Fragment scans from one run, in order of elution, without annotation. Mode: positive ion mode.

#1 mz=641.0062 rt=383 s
• 641.010 : 38
• 621.401 : 35
• 602.031 : 100
• 584.344 : 31
• 582.037 : 27
• 541.273 : 27
• 525.486 : 27
• 525.111 : 25
• 504.245 : 27
• 426.452 : 26
• 411.280 : 27
• 402.143 : 46
• 381.137 : 30
• 341.153 : 32
• 332.182 : 26
• 287.102 : 39
• 265.169 : 27
• 95.095 : 27

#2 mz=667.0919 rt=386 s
• 624.039 : 4
• 623.034 : 18
• 622.032 : 100
• 540.003 : 16
• 475.997 : 4

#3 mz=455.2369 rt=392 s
• 455.243 : 100
• 413.789 : 10
• 388.244 : 10
• 371.216 : 10
• 369.244 : 10
• 340.296 : 10
• 313.201 : 14
• 282.983 : 12
• 282.153 : 11
• 269.193 : 19
• 221.120 : 13
• 218.165 : 15
• 203.171 : 8
• 189.122 : 13
• 178.125 : 11
• 169.124 : 21
• 159.118 : 16
• 109.104 : 15

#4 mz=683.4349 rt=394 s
• 683.430 : 100
• 657.044 : 10
• 622.021 : 14
• 484.396 : 11
• 461.852 : 10
• 369.875 : 13
• 366.191 : 17
• 342.031 : 14
• 341.213 : 11
• 328.857 : 13
• 307.157 : 11
• 304.191 : 10
• 303.111 : 15
• 291.151 : 16
• 271.146 : 12
• 270.168 : 15
• 261.028 : 14
• 181.117 : 12

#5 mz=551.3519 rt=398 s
• 551.354 : 100
• 515.330 : 5
• 491.264 : 5
• 485.325 : 10
• 470.315 : 5
• 392.987 : 4
• 390.140 : 5
• 381.161 : 6
• 371.175 : 5
• 358.182 : 6
• 333.139 : 6
• 310.080 : 5
• 295.131 : 5
• 283.209 : 6
• 233.206 : 4
• 149.135 : 6
• 138.067 : 7
• 115.052 : 8

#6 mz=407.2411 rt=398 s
• 407.238 : 100
• 403.240 : 9
• 348.252 : 11
• 347.241 : 9
• 347.115 : 13
• 312.144 : 8
• 299.063 : 9
• 295.119 : 11
• 293.112 : 18
• 276.960 : 9
• 235.117 : 7
• 235.070 : 8
• 231.107 : 7
• 213.102 : 10
• 167.110 : 13
• 135.038 : 7
• 131.068 : 9
• 109.102 : 9

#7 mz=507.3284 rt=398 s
• 507.329 : 100
• 505.326 : 8
• 421.200 : 7
• 388.177 : 6
• 381.192 : 6
• 358.154 : 7
• 355.007 : 9
• 312.799 : 7
• 265.150 : 8
• 259.122 : 6
• 248.955 : 7
• 243.134 : 5
• 217.120 : 6
• 214.170 : 10
• 206.097 : 10
• 187.144 : 6
• 158.061 : 11
• 142.063 : 8

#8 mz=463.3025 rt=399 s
• 463.309 : 100
• 411.189 : 9
• 407.234 : 9
• 394.187 : 8
• 379.200 : 15
• 377.206 : 13
• 375.202 : 11
• 327.824 : 13
• 313.209 : 12
• 309.272 : 11
• 279.082 : 11
• 247.090 : 13
• 232.141 : 11
• 225.042 : 9
• 223.071 : 8
• 209.131 : 14
• 177.106 : 11
• 135.119 : 13

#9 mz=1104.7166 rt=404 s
• 1095.414 : 11
• 1063.503 : 10
• 912.524 : 9
• 683.632 : 13
• 682.634 : 100
• 645.009 : 10
• 618.311 : 14
• 614.098 : 10
• 601.305 : 11
• 589.332 : 9
• 549.318 : 10
• 482.369 : 9
• 481.368 : 38
• 481.280 : 9
• 327.024 : 10
• 239.230 : 9
• 216.084 : 10
• 123.119 : 11

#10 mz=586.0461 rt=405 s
• 569.261 : 17
• 559.010 : 15
• 558.011 : 100
• 483.827 : 13
• 482.086 : 10
• 416.954 : 12
• 399.283 : 15
• 395.978 : 20
• 388.081 : 13
• 312.983 : 15
• 302.179 : 14
• 299.035 : 19
• 298.193 : 16
• 224.047 : 15
• 191.972 : 19
• 187.115 : 11
• 173.077 : 20
• 163.085 : 18

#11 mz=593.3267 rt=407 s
• 593.332 : 100
• 591.284 : 11
• 571.043 : 5
• 561.271 : 8
• 536.646 : 5
• 497.343 : 6
• 492.712 : 5
• 481.024 : 8
• 442.332 : 5
• 441.417 : 4
• 419.232 : 4
• 337.100 : 5
• 321.174 : 5
• 237.165 : 5
• 223.091 : 6
• 212.133 : 6
• 181.104 : 6
• 153.044 : 6

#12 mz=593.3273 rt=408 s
• 593.332 : 100
• 575.363 : 8
• 547.292 : 10
• 523.266 : 10
• 512.199 : 15
• 501.303 : 10
• 481.291 : 9
• 470.294 : 10
• 410.875 : 12
• 337.215 : 9
• 327.168 : 8
• 298.956 : 10
• 282.174 : 14
• 269.102 : 9
• 267.008 : 12
• 259.151 : 8
• 225.171 : 12
• 169.101 : 23

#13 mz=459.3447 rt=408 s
• 439.373 : 17
• 400.289 : 27
• 399.288 : 100
• 315.224 : 13
• 285.209 : 18
• 283.163 : 14
• 280.138 : 14
• 235.137 : 17
• 206.195 : 13
• 203.136 : 15
• 199.148 : 13
• 187.156 : 14
• 172.104 : 13
• 163.143 : 13
• 161.137 : 18
• 159.118 : 15
• 121.100 : 17
• 105.065 : 14

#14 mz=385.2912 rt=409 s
• 385.292 : 100
• 374.139 : 13
• 327.074 : 5
• 323.240 : 9
• 301.202 : 18
• 270.083 : 18
• 269.245 : 26
• 260.065 : 13
• 240.046 : 8
• 221.116 : 16
• 189.181 : 19
• 189.059 : 10
• 172.863 : 20
• 166.056 : 14
• 136.932 : 14

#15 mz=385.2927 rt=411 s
• 385.288 : 100
• 383.281 : 8
• 381.331 : 17
• 370.074 : 14
• 341.200 : 12
• 324.312 : 9
• 282.294 : 15
• 268.190 : 4
• 230.116 : 8
• 228.210 : 7
• 221.025 : 9
• 219.214 : 11
• 194.848 : 6
• 147.133 : 13
• 127.073 : 17
• 105.068 : 9

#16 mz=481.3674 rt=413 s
• 481.368 : 100
• 458.153 : 14
• 397.338 : 11
• 364.253 : 10
• 326.181 : 12
• 297.232 : 13
• 285.188 : 18
• 280.082 : 12
• 249.142 : 15
• 231.103 : 11
• 210.115 : 17
• 189.014 : 18
• 151.043 : 15
• 145.017 : 10
• 137.064 : 12
• 133.975 : 14
• 127.000 : 9
• 97.068 : 20

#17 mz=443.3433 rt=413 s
• 383.214 : 40
• 355.073 : 41
• 341.310 : 37
• 340.316 : 38
• 332.098 : 45
• 285.222 : 45
• 285.180 : 41
• 270.163 : 43
• 246.149 : 46
• 197.132 : 63
• 181.120 : 100
• 179.146 : 43
• 163.137 : 45
• 160.109 : 47
• 145.093 : 40
• 124.076 : 38
• 121.067 : 51
• 109.103 : 89

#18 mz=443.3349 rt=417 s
• 443.340 : 100
• 440.417 : 9
• 407.329 : 7
• 387.264 : 7
• 376.303 : 7
• 312.826 : 11
• 285.197 : 8
• 269.140 : 7
• 226.097 : 7
• 223.985 : 7
• 205.082 : 6
• 191.107 : 7
• 165.094 : 7
• 159.089 : 6
• 147.079 : 8
• 121.098 : 9
• 109.101 : 7
• 95.088 : 11

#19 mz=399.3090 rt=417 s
• 399.306 : 100
• 383.141 : 7
• 374.900 : 8
• 316.340 : 7
• 313.117 : 7
• 289.998 : 6
• 267.065 : 9
• 257.164 : 7
• 248.933 : 7
• 234.048 : 6
• 227.978 : 7
• 213.159 : 10
• 211.003 : 6
• 195.116 : 9
• 165.088 : 12
• 155.070 : 6
• 135.085 : 11
• 115.957 : 13

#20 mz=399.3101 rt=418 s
• 399.306 : 100
• 393.920 : 3
• 392.030 : 7
• 340.121 : 3
• 325.873 : 3
• 295.051 : 7
• 290.933 : 6
• 253.207 : 6
• 252.939 : 9
• 230.974 : 9
• 229.988 : 10
• 210.967 : 8
• 162.156 : 12
• 154.960 : 8
• 153.031 : 3
• 133.964 : 7
• 117.951 : 9
• 115.952 : 6

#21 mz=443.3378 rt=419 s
• 443.334 : 100
• 363.257 : 16
• 338.205 : 10
• 277.246 : 11
• 276.133 : 11
• 275.208 : 10
• 254.124 : 11
• 245.228 : 14
• 226.139 : 9
• 217.192 : 15
• 206.201 : 9
• 188.072 : 13
• 171.116 : 11
• 168.090 : 11
• 162.122 : 11
• 125.129 : 10
• 107.047 : 10
• 105.072 : 23

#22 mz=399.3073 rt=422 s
• 399.308 : 100
• 397.045 : 4
• 343.188 : 13
• 339.232 : 16
• 273.028 : 11
• 270.984 : 15
• 269.128 : 10
• 251.126 : 14
• 229.922 : 6
• 205.155 : 14
• 205.129 : 15
• 182.991 : 20
• 173.115 : 11
• 149.985 : 7
• 147.952 : 10
• 133.969 : 12
• 133.958 : 8
• 115.959 : 21

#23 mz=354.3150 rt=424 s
• 317.172 : 69
• 296.048 : 55
• 219.174 : 63
• 187.152 : 79
• 183.101 : 78
• 155.141 : 67
• 143.095 : 100
• 137.094 : 54
• 125.134 : 69
• 113.073 : 41
• 113.058 : 45
• 111.035 : 40
• 109.098 : 64
• 99.063 : 70
• 95.085 : 89

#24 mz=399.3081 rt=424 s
• 399.305 : 100
• 397.318 : 8
• 354.972 : 9
• 321.208 : 7
• 286.969 : 7
• 272.951 : 8
• 252.265 : 8
• 229.917 : 10
• 219.175 : 7
• 203.109 : 8
• 165.082 : 7
• 151.978 : 9
• 149.133 : 11
• 122.014 : 10
• 121.061 : 9
• 116.969 : 9
• 115.960 : 27
• 99.045 : 7

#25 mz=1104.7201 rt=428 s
• 764.944 : 9
• 706.593 : 10
• 684.628 : 16
• 683.680 : 19
• 683.631 : 50
• 682.704 : 10
• 682.630 : 100
• 680.649 : 13
• 657.001 : 9
• 583.149 : 10
• 485.371 : 11
• 483.857 : 10
• 481.337 : 11
• 441.278 : 13
• 424.342 : 14
• 423.197 : 12
• 282.295 : 9
• 131.088 : 10

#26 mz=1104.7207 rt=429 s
• 943.675 : 9
• 684.645 : 16
• 683.640 : 42
• 682.636 : 100
• 682.584 : 14
• 680.655 : 8
• 680.467 : 9
• 680.112 : 9
• 676.374 : 9
• 660.302 : 10
• 552.499 : 13
• 540.755 : 10
• 460.229 : 10
• 313.149 : 9
• 300.292 : 12
• 286.257 : 12
• 261.035 : 8
• 165.130 : 10

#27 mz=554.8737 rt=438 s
• 554.873 : 100
• 553.334 : 18
• 515.049 : 13
• 513.250 : 17
• 497.286 : 22
• 486.896 : 14
• 430.282 : 15
• 427.186 : 14
• 340.320 : 17
• 283.279 : 29
• 283.262 : 24
• 272.958 : 15
• 263.232 : 18
• 233.137 : 14
• 207.887 : 13
• 203.181 : 13
• 161.094 : 17
• 139.073 : 16

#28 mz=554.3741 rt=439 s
• 554.371 : 100
• 552.365 : 10
• 551.359 : 11
• 505.326 : 14
• 505.196 : 10
• 453.245 : 16
• 452.189 : 11
• 391.263 : 14
• 390.262 : 9
• 340.322 : 39
• 323.126 : 11
• 253.175 : 10
• 233.177 : 10
• 221.223 : 10
• 205.114 : 13
• 198.999 : 12
• 133.098 : 18
• 122.934 : 12

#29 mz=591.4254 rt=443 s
• 535.424 : 12
• 499.036 : 13
• 447.219 : 14
• 412.359 : 15
• 411.362 : 100
• 409.345 : 14
• 392.099 : 12
• 386.207 : 17
• 362.062 : 20
• 331.310 : 13
• 279.224 : 14
• 242.124 : 17
• 223.091 : 19
• 219.098 : 11
• 218.093 : 11
• 187.150 : 11
• 181.091 : 15
• 163.111 : 13

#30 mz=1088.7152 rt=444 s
• 1086.792 : 10
• 1068.519 : 11
• 1031.690 : 10
• 717.486 : 12
• 668.638 : 23
• 667.646 : 64
• 667.581 : 11
• 666.636 : 100
• 665.050 : 17
• 664.308 : 10
• 658.141 : 13
• 643.226 : 10
• 615.286 : 10
• 553.504 : 13
• 535.472 : 11
• 431.189 : 13
• 405.109 : 11
• 248.971 : 14

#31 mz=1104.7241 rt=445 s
• 685.652 : 5
• 684.632 : 9
• 683.637 : 48
• 682.636 : 100
• 682.571 : 11
• 680.607 : 5
• 665.612 : 4
• 664.619 : 15
• 629.412 : 5
• 553.166 : 5
• 551.500 : 5
• 550.498 : 5
• 398.276 : 4
• 359.154 : 4
• 301.300 : 6
• 288.133 : 5
• 261.039 : 12
• 136.062 : 6

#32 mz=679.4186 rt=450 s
• 679.417 : 100
• 598.426 : 4
• 500.144 : 3
• 439.155 : 3
• 420.209 : 3
• 382.316 : 3
• 369.657 : 4
• 311.185 : 3
• 287.162 : 4
• 268.122 : 3
• 252.142 : 5
• 236.199 : 3
• 221.178 : 4
• 220.978 : 3
• 184.072 : 4
• 175.002 : 3
• 163.117 : 5
• 100.110 : 4

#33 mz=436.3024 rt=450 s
• 436.309 : 100
• 399.282 : 9
• 372.149 : 7
• 337.198 : 9
• 328.094 : 9
• 325.175 : 8
• 324.172 : 15
• 319.206 : 13
• 317.164 : 9
• 300.086 : 13
• 275.183 : 8
• 263.115 : 9
• 259.247 : 8
• 258.169 : 10
• 219.214 : 11
• 203.176 : 16
• 177.164 : 14
• 149.130 : 8

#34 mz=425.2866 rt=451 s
• 425.290 : 100
• 423.127 : 6
• 312.146 : 7
• 285.242 : 5
• 283.266 : 7
• 274.173 : 8
• 238.148 : 8
• 225.119 : 10
• 217.182 : 6
• 202.104 : 6
• 194.113 : 7
• 189.086 : 5
• 187.108 : 5
• 175.144 : 9
• 159.118 : 8
• 135.009 : 7
• 123.120 : 7
• 108.088 : 8

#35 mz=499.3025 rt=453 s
• 499.302 : 100
• 497.332 : 6
• 467.316 : 9
• 401.170 : 6
• 359.246 : 7
• 299.170 : 7
• 256.240 : 8
• 253.188 : 6
• 237.140 : 10
• 236.126 : 13
• 197.109 : 9
• 188.007 : 5
• 182.133 : 8
• 167.149 : 8
• 165.088 : 11
• 138.074 : 7
• 137.123 : 8
• 133.101 : 9

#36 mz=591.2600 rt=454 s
• 591.260 : 100
• 563.257 : 3
• 533.243 : 5
• 532.241 : 11
• 531.235 : 14
• 530.341 : 6
• 518.228 : 2
• 517.228 : 2
• 503.245 : 2
• 488.269 : 3
• 487.245 : 5
• 474.252 : 4
• 473.233 : 2
• 418.225 : 4
• 280.154 : 4
• 262.135 : 2
• 234.153 : 3
• 213.072 : 2

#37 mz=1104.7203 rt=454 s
• 977.596 : 8
• 950.727 : 7
• 840.980 : 9
• 684.829 : 8
• 684.636 : 17
• 683.634 : 67
• 682.635 : 100
• 680.656 : 18
• 665.628 : 8
• 646.634 : 10
• 582.296 : 8
• 551.483 : 7
• 523.472 : 8
• 369.129 : 6
• 353.210 : 7
• 326.276 : 12
• 300.288 : 7
• 282.289 : 11

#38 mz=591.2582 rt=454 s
• 591.256 : 100
• 577.008 : 3
• 554.172 : 3
• 534.252 : 4
• 533.254 : 5
• 532.246 : 23
• 531.344 : 3
• 531.237 : 8
• 487.255 : 6
• 418.237 : 3
• 280.158 : 5
• 234.167 : 4
• 234.146 : 3
• 233.225 : 3
• 233.166 : 3
• 207.137 : 3
• 188.143 : 4
• 157.103 : 3

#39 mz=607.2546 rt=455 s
• 607.248 : 100
• 605.381 : 18
• 589.244 : 68
• 562.242 : 18
• 561.244 : 25
• 559.232 : 29
• 548.265 : 29
• 535.232 : 18
• 503.241 : 22
• 501.220 : 18
• 490.214 : 19
• 489.223 : 19
• 488.232 : 24
• 487.215 : 34
• 475.200 : 23
• 393.351 : 46
• 225.072 : 21
• 191.070 : 19

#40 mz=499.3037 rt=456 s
• 499.301 : 100
• 443.308 : 4
• 423.339 : 4
• 390.147 : 4
• 381.189 : 4
• 380.418 : 5
• 260.117 : 4
• 256.083 : 4
• 255.142 : 5
• 236.126 : 10
• 234.109 : 4
• 216.093 : 12
• 215.068 : 6
• 199.092 : 4
• 192.982 : 6
• 177.091 : 4
• 143.011 : 5
• 135.082 : 5

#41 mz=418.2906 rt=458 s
• 418.291 : 100
• 391.291 : 11
• 373.163 : 9
• 312.979 : 16
• 306.167 : 23
• 296.258 : 8
• 291.269 : 9
• 234.113 : 9
• 232.086 : 12
• 171.134 : 5
• 161.016 : 9
• 133.103 : 11
• 98.062 : 13

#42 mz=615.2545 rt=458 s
• 613.444 : 11
• 612.907 : 31
• 612.404 : 26
• 559.349 : 14
• 558.005 : 11
• 547.016 : 12
• 541.253 : 11
• 540.240 : 67
• 539.240 : 100
• 511.204 : 13
• 501.266 : 13
• 442.295 : 13
• 418.296 : 14
• 337.111 : 11
• 306.905 : 11
• 271.127 : 11
• 143.083 : 11
• 135.976 : 14

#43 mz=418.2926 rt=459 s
• 418.291 : 100
• 362.217 : 5
• 354.037 : 7
• 335.144 : 6
• 307.178 : 8
• 306.163 : 24
• 304.154 : 9
• 301.284 : 8
• 289.970 : 6
• 147.110 : 8
• 95.009 : 9

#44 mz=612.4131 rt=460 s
• 612.409 : 100
• 609.276 : 14
• 558.017 : 15
• 539.244 : 26
• 538.459 : 11
• 521.310 : 13
• 510.197 : 12
• 489.418 : 15
• 448.297 : 13
• 439.318 : 10
• 335.253 : 11
• 283.162 : 14
• 277.182 : 16
• 276.129 : 9
• 244.161 : 12
• 232.142 : 10
• 159.115 : 10
• 135.143 : 11

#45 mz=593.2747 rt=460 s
• 593.273 : 100
• 591.361 : 7
• 591.253 : 5
• 590.366 : 8
• 565.275 : 4
• 536.265 : 4
• 535.252 : 6
• 534.259 : 13
• 533.254 : 34
• 532.362 : 3
• 531.337 : 5
• 530.341 : 7
• 505.219 : 3
• 492.255 : 5
• 460.216 : 3
• 459.223 : 3
• 431.200 : 3
• 189.135 : 4

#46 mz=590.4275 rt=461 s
• 590.419 : 40
• 588.335 : 60
• 534.266 : 40
• 533.269 : 73
• 531.342 : 66
• 530.346 : 90
• 505.366 : 43
• 478.232 : 54
• 470.334 : 60
• 418.221 : 67
• 371.194 : 44
• 302.243 : 36
• 280.153 : 100
• 216.142 : 60
• 190.160 : 49
• 146.059 : 38
• 117.091 : 41
• 97.064 : 45

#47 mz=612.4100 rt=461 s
• 612.417 : 100
• 610.272 : 9
• 609.262 : 18
• 606.289 : 7
• 568.076 : 10
• 561.356 : 10
• 539.258 : 12
• 539.228 : 14
• 522.329 : 8
• 447.298 : 14
• 426.337 : 10
• 364.204 : 8
• 358.951 : 10
• 339.207 : 9
• 275.176 : 8
• 265.162 : 8
• 239.176 : 10
• 217.138 : 9

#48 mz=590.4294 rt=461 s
• 553.004 : 31
• 534.259 : 41
• 533.246 : 45
• 531.366 : 40
• 530.347 : 83
• 322.217 : 33
• 318.199 : 30
• 280.149 : 42
• 278.876 : 30
• 245.132 : 31
• 234.155 : 29
• 208.131 : 30
• 190.133 : 30
• 176.135 : 28
• 175.132 : 100
• 157.120 : 82
• 115.052 : 28
• 97.053 : 43

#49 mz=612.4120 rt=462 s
• 612.412 : 100
• 609.264 : 5
• 539.264 : 5
• 505.335 : 7
• 497.294 : 5
• 453.322 : 5
• 447.285 : 4
• 422.245 : 6
• 357.073 : 5
• 349.099 : 5
• 335.122 : 4
• 294.207 : 4
• 291.926 : 5
• 268.123 : 5
• 255.154 : 4
• 180.180 : 4
• 150.052 : 5
• 117.089 : 5

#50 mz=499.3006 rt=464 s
• 499.302 : 100
• 497.351 : 2
• 459.367 : 2
• 457.318 : 2
• 442.286 : 2
• 396.077 : 3
• 385.299 : 3
• 335.216 : 20
• 335.178 : 2
• 330.160 : 2
• 281.190 : 2
• 263.152 : 3
• 257.203 : 3
• 206.122 : 2
• 205.092 : 3
• 203.136 : 3
• 153.004 : 3
• 121.063 : 3

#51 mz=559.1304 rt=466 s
• 559.129 : 100
• 557.398 : 18
• 529.349 : 11
• 521.297 : 14
• 520.307 : 12
• 519.306 : 22
• 448.271 : 13
• 357.070 : 14
• 357.012 : 11
• 323.281 : 13
• 316.038 : 15
• 287.180 : 17
• 287.024 : 17
• 283.038 : 11
• 226.066 : 14
• 224.067 : 14
• 207.129 : 12
• 137.131 : 21

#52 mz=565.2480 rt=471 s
• 565.249 : 100
• 563.141 : 13
• 521.314 : 10
• 521.250 : 53
• 504.245 : 17
• 503.245 : 67
• 494.248 : 11
• 493.275 : 12
• 492.219 : 11
• 491.252 : 10
• 480.277 : 10
• 477.235 : 18
• 439.224 : 10
• 334.144 : 12
• 310.310 : 14
• 299.061 : 10
• 277.213 : 11
• 186.106 : 10

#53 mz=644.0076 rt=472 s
• 642.436 : 22
• 641.932 : 100
• 641.436 : 96
• 640.380 : 6
• 619.410 : 6
• 604.178 : 4
• 597.278 : 6
• 560.315 : 6
• 488.446 : 6
• 479.272 : 6
• 469.376 : 4
• 446.190 : 5
• 341.157 : 4
• 323.129 : 5
• 283.022 : 5
• 264.265 : 5
• 227.092 : 5
• 142.076 : 6

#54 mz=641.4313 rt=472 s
• 641.436 : 100
• 626.302 : 5
• 623.426 : 5
• 563.378 : 5
• 561.346 : 6
• 505.345 : 10
• 487.399 : 7
• 467.300 : 5
• 447.299 : 6
• 389.246 : 5
• 387.223 : 8
• 386.313 : 5
• 298.227 : 5
• 266.107 : 5
• 241.124 : 5
• 215.165 : 5
• 152.996 : 5
• 133.098 : 7

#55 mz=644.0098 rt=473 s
• 644.010 : 9
• 642.435 : 32
• 641.937 : 100
• 641.437 : 67
• 593.187 : 5
• 585.289 : 7
• 560.346 : 5
• 488.235 : 5
• 445.312 : 6
• 373.284 : 5
• 346.267 : 6
• 320.105 : 6
• 318.051 : 5
• 215.141 : 7
• 184.887 : 5
• 173.083 : 5
• 156.017 : 6
• 135.080 : 12

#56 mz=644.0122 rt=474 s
• 642.437 : 41
• 641.937 : 100
• 641.433 : 87
• 534.289 : 8
• 530.064 : 7
• 474.303 : 5
• 377.246 : 5
• 324.242 : 7
• 313.080 : 8
• 272.970 : 5
• 249.169 : 10
• 240.203 : 5
• 229.153 : 5
• 225.163 : 7
• 176.155 : 10
• 171.119 : 7
• 138.006 : 6
• 109.102 : 7

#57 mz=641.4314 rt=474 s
• 641.434 : 100
• 639.448 : 4
• 593.292 : 6
• 581.398 : 5
• 565.414 : 4
• 561.730 : 4
• 524.361 : 5
• 478.337 : 6
• 447.295 : 11
• 390.228 : 6
• 385.299 : 4
• 378.336 : 5
• 331.256 : 9
• 303.133 : 5
• 301.189 : 4
• 219.000 : 4
• 142.049 : 5
• 121.013 : 5

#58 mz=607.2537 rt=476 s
• 607.260 : 100
• 564.937 : 13
• 548.229 : 11
• 547.231 : 15
• 488.216 : 12
• 387.180 : 14
• 381.284 : 14
• 376.193 : 14
• 351.159 : 12
• 305.138 : 14
• 292.111 : 11
• 288.122 : 18
• 250.142 : 12
• 250.098 : 13
• 241.108 : 14
• 223.098 : 14
• 179.046 : 20
• 153.084 : 21

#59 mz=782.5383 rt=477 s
• 782.534 : 5
• 779.458 : 5
• 739.239 : 5
• 724.475 : 5
• 612.369 : 6
• 602.500 : 6
• 583.379 : 10
• 404.306 : 5
• 390.300 : 17
• 320.243 : 9
• 289.084 : 5
• 207.057 : 5
• 203.051 : 8
• 201.037 : 8
• 184.109 : 5
• 184.072 : 100
• 140.961 : 7
• 121.099 : 5

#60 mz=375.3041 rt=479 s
• 375.299 : 98
• 291.211 : 18
• 252.183 : 19
• 251.181 : 49
• 250.171 : 100
• 249.161 : 34
• 247.150 : 28
• 235.148 : 49
• 233.132 : 15
• 223.144 : 49
• 221.131 : 34
• 210.144 : 16
• 209.130 : 72
• 208.129 : 23
• 197.130 : 35
• 193.098 : 16
• 179.084 : 30
• 169.104 : 20

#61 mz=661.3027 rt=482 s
• 661.299 : 86
• 601.405 : 14
• 601.273 : 23
• 576.263 : 44
• 575.265 : 100
• 547.272 : 47
• 519.275 : 14
• 517.272 : 18
• 516.247 : 40
• 515.242 : 88
• 488.250 : 19
• 487.245 : 32
• 473.234 : 55
• 460.225 : 22
• 459.212 : 44
• 447.283 : 14
• 117.089 : 14
• 99.078 : 15

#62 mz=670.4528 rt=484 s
• 670.448 : 100
• 667.421 : 8
• 655.472 : 5
• 624.022 : 10
• 623.024 : 14
• 622.033 : 33
• 605.906 : 6
• 604.898 : 5
• 505.331 : 9
• 467.074 : 6
• 447.296 : 5
• 422.139 : 5
• 420.174 : 6
• 401.379 : 5
• 279.158 : 12
• 203.178 : 7
• 162.907 : 6
• 109.098 : 6

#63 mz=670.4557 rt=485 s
• 670.451 : 100
• 625.024 : 7
• 623.033 : 20
• 622.028 : 17
• 551.351 : 6
• 471.379 : 7
• 463.260 : 7
• 389.262 : 10
• 387.228 : 7
• 369.318 : 6
• 336.374 : 7
• 336.280 : 6
• 311.290 : 6
• 255.164 : 9
• 245.149 : 12
• 242.109 : 8
• 241.123 : 8
• 186.122 : 6

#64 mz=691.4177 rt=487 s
• 691.425 : 100
• 672.477 : 4
• 606.960 : 4
• 549.447 : 4
• 467.386 : 4
• 411.105 : 4
• 397.291 : 5
• 389.252 : 4
• 291.195 : 5
• 281.128 : 4
• 279.122 : 8
• 263.196 : 5
• 225.121 : 4
• 217.094 : 5
• 184.070 : 4
• 173.100 : 7
• 124.084 : 4
• 121.102 : 5

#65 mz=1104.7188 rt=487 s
• 738.232 : 6
• 693.483 : 7
• 684.632 : 10
• 683.638 : 52
• 682.714 : 12
• 682.633 : 100
• 681.690 : 7
• 680.660 : 17
• 678.409 : 6
• 646.495 : 6
• 503.256 : 7
• 495.257 : 7
• 441.384 : 7
• 358.290 : 8
• 301.283 : 6
• 300.296 : 8
• 228.152 : 6
• 111.116 : 6

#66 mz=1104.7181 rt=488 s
• 924.644 : 5
• 896.504 : 5
• 684.639 : 18
• 683.639 : 38
• 682.633 : 100
• 680.654 : 8
• 665.636 : 4
• 664.637 : 5
• 477.265 : 5
• 449.290 : 5
• 448.288 : 4
• 300.291 : 10
• 217.120 : 6
• 178.888 : 6
• 173.128 : 5
• 146.972 : 5
• 135.118 : 5
• 118.085 : 6

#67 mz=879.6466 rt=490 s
• 516.477 : 11
• 453.323 : 8
• 452.323 : 27
• 451.318 : 100
• 325.199 : 5
• 305.984 : 5
• 262.250 : 9

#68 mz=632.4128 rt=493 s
• 632.411 : 100
• 630.399 : 17
• 573.376 : 12
• 572.388 : 55
• 516.330 : 24
• 463.287 : 13
• 460.269 : 12
• 389.205 : 13
• 386.234 : 13
• 319.134 : 15
• 308.144 : 37
• 306.116 : 15
• 280.155 : 13
• 278.136 : 12
• 263.145 : 28
• 173.078 : 15
• 161.131 : 15
• 158.083 : 13

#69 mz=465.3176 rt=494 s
• 465.312 : 100
• 463.300 : 43
• 353.192 : 28
• 351.125 : 9
• 343.135 : 10
• 311.089 : 10
• 294.221 : 10
• 265.153 : 9
• 241.057 : 10
• 165.053 : 9
• 161.131 : 15
• 151.090 : 15
• 145.092 : 11
• 141.058 : 25
• 116.055 : 14
• 114.077 : 12
• 111.078 : 13
• 95.085 : 10

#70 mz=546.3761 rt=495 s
• 546.378 : 100
• 544.360 : 33
• 511.321 : 11
• 495.080 : 10
• 435.245 : 14
• 434.245 : 17
• 433.236 : 15
• 432.238 : 20
• 391.165 : 11
• 227.128 : 10
• 224.090 : 12
• 220.065 : 9
• 207.099 : 10
• 183.058 : 31
• 172.086 : 10
• 165.054 : 18
• 161.045 : 12
• 121.065 : 11

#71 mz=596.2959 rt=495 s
• 596.296 : 100
• 594.329 : 4
• 593.397 : 4
• 593.286 : 3
• 580.569 : 5
• 579.541 : 4
• 497.282 : 7
• 441.201 : 4
• 397.016 : 3
• 357.070 : 4
• 355.064 : 4
• 294.130 : 4
• 293.246 : 3
• 287.004 : 3
• 221.078 : 7
• 213.094 : 3
• 117.034 : 5
• 99.060 : 4

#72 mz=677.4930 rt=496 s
• 675.456 : 100
• 675.407 : 31
• 674.468 : 90
• 594.395 : 28
• 548.393 : 41
• 535.457 : 29
• 511.165 : 41
• 505.285 : 33
• 450.157 : 27
• 408.252 : 29
• 381.283 : 27
• 369.232 : 28
• 337.149 : 29
• 227.133 : 44
• 175.131 : 42
• 164.151 : 28
• 157.123 : 47
• 117.091 : 44

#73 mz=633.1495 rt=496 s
• 631.396 : 19
• 572.384 : 16
• 570.406 : 13
• 477.318 : 18
• 460.268 : 17
• 356.064 : 13
• 355.066 : 13
• 299.081 : 20
• 294.177 : 23
• 293.173 : 100
• 281.052 : 21
• 268.146 : 16
• 266.141 : 61
• 248.126 : 41
• 220.986 : 13
• 220.130 : 18
• 162.066 : 12
• 126.051 : 13

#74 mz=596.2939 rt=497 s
• 596.290 : 100
• 536.380 : 28
• 424.191 : 23
• 356.074 : 24
• 346.954 : 24
• 345.291 : 45
• 257.223 : 24
• 238.111 : 24
• 221.075 : 27
• 208.205 : 25
• 191.063 : 28
• 173.078 : 25
• 147.065 : 28
• 145.119 : 23
• 138.091 : 23
• 121.942 : 23
• 103.059 : 41
• 101.042 : 34

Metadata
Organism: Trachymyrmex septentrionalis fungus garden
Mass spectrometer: maXis
Run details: extract: dichloromethane-methanol 2:1; material: fungus garden; latitude and longitude as deposited: 30.34 N, 84.25 W; method: reverse phase C18, ESI positive, maXis Q-TOF
Project: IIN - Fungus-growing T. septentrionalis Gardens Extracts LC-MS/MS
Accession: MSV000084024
